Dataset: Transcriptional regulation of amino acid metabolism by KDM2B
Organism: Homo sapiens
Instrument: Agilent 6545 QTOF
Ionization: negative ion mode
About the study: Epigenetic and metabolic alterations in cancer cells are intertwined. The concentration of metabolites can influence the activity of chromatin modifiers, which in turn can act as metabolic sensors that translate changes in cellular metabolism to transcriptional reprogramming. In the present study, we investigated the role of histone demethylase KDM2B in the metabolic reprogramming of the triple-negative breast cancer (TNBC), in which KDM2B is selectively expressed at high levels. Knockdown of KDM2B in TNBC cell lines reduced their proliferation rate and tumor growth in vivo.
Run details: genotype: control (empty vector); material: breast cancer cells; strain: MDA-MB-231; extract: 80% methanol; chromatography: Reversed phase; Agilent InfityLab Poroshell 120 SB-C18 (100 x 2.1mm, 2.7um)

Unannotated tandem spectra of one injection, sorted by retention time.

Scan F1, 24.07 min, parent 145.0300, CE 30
strong (>30%): 145.0305
medium (5-30%): 87.0246 101.0039
weak (<5%): 138.0763

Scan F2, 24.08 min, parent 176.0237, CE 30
strong (>30%): 101.0040 146.0247 146.9598
medium (5-30%): 72.9919 78.9576 100.0072 131.0143 133.0300 145.0289
weak (<5%): 75.0070 174.0073

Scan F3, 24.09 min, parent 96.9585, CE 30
strong (>30%): 78.9576 96.9586
weak (<5%): 79.9558

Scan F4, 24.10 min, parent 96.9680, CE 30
strong (>30%): 78.9576
medium (5-30%): 79.9558

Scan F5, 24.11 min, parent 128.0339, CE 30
strong (>30%): 71.4779 128.0348
medium (5-30%): 53.5240 63.7990 77.9694 118.8384

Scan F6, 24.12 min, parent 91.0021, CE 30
strong (>30%): 51.8032 58.5518 71.1671 84.6540

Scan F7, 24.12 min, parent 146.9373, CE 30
strong (>30%): 52.3062 61.7417 72.1109 101.0039 102.9475 132.5783

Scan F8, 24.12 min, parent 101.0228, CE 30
strong (>30%): 50.1260 51.4290 51.7064 57.0330 57.7831 73.6067

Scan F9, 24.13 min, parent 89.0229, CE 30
strong (>30%): 89.0227
medium (5-30%): 59.0126 60.9917 72.9918

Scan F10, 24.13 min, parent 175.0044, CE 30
strong (>30%): 101.0039 146.0247 146.9598
medium (5-30%): 72.9918 75.0071 100.0072 118.9649 130.9418 145.0288
weak (<5%): 132.0341

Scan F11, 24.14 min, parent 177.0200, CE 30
strong (>30%): 101.0038
medium (5-30%): 78.9576 100.0071 131.0140 133.0298 141.8675 146.0261 175.0042 177.0196

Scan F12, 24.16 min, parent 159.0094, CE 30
strong (>30%): 159.0088
medium (5-30%): 100.0072 101.0039 130.9827
weak (<5%): 58.9928 71.8826 72.9918 86.9923 97.0647 114.9866 116.0026

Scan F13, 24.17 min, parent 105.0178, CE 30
strong (>30%): 72.9918 105.0181
medium (5-30%): 59.0123 75.0070
weak (<5%): 50.9275

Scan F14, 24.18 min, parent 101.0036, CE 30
strong (>30%): 101.0038
medium (5-30%): 72.1085 76.1373
weak (<5%): 55.2619 81.0769

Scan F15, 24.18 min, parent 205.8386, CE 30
strong (>30%): 125.8720 131.0141 157.8625 160.8408 161.8497
medium (5-30%): 72.9918 75.0070 101.0039 117.0357 130.0170 159.0069 161.0227 162.9824 175.0395 176.0366 176.9708

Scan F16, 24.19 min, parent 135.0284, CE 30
strong (>30%): 75.0070 107.0352 135.0284

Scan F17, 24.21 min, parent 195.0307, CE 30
strong (>30%): 160.8407
medium (5-30%): 89.0034

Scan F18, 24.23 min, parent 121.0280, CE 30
strong (>30%): 121.0284
weak (<5%): 71.6168

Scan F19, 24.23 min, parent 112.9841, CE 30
strong (>30%): 68.9945
weak (<5%): 112.9841

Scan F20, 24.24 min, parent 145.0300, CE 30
strong (>30%): 145.0302
medium (5-30%): 87.0244 101.0038
weak (<5%): 118.1228 131.9852

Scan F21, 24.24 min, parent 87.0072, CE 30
strong (>30%): 87.0069
medium (5-30%): 63.7748

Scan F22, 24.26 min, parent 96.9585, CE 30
strong (>30%): 78.9576 96.9586
weak (<5%): 79.9558

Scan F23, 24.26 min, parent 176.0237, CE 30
strong (>30%): 100.0072 101.0039 146.0247 146.9598
medium (5-30%): 72.9914 78.9576 131.0141 133.0299 145.0289
weak (<5%): 75.0070 132.0341 174.0073

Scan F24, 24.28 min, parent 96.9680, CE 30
strong (>30%): 78.9576
medium (5-30%): 79.9559

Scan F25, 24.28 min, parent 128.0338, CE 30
strong (>30%): 128.0347
medium (5-30%): 53.9801 94.9580 96.8763

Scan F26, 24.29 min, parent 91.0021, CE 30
strong (>30%): 69.7314

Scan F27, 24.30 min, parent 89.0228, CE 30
strong (>30%): 89.0227
medium (5-30%): 59.0122 60.9917 72.9912
weak (<5%): 50.0721

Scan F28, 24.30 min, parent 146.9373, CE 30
strong (>30%): 51.4282 76.7389 80.6411 87.9240 101.0039 102.9475 111.2745

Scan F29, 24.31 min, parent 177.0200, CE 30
strong (>30%): 101.0038 146.0260
medium (5-30%): 78.9576 100.0070 131.0142 133.0297 141.8676 175.0042 177.0196

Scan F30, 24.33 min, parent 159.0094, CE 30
strong (>30%): 159.0088
medium (5-30%): 100.0069 101.0038 130.9829
weak (<5%): 71.8831 75.0070 102.9871 114.9877 116.0026 131.9823 141.8660

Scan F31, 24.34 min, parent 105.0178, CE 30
strong (>30%): 72.9919 105.0181
medium (5-30%): 59.0123 75.0071
weak (<5%): 71.9948

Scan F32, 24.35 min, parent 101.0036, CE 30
strong (>30%): 101.0038
medium (5-30%): 54.7077 72.1091 75.2250
weak (<5%): 55.9950

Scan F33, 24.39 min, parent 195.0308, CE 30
strong (>30%): 160.8407
medium (5-30%): 89.0035

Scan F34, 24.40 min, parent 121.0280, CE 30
strong (>30%): 121.0284
weak (<5%): 54.2656 71.6162 72.7758 80.6637 83.4582 98.1393

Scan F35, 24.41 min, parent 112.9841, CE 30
strong (>30%): 68.9945
weak (<5%): 112.9841

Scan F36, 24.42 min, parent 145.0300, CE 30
strong (>30%): 145.0305
medium (5-30%): 87.0245 100.0071 101.0042
weak (<5%): 102.9356

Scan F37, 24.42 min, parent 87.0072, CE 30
strong (>30%): 71.3548 87.0076
medium (5-30%): 80.5848

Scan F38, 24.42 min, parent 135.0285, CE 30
strong (>30%): 74.0018 75.0070 105.0365 107.0352 131.1721 135.0284

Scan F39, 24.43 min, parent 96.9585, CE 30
strong (>30%): 78.9576 96.9586
weak (<5%): 79.9560

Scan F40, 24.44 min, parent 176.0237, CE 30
strong (>30%): 101.0039 146.0247 146.9597
medium (5-30%): 78.9578 100.0071 131.0141 133.0300 145.0291
weak (<5%): 72.9918 75.0070 118.9651 132.0341 174.0073
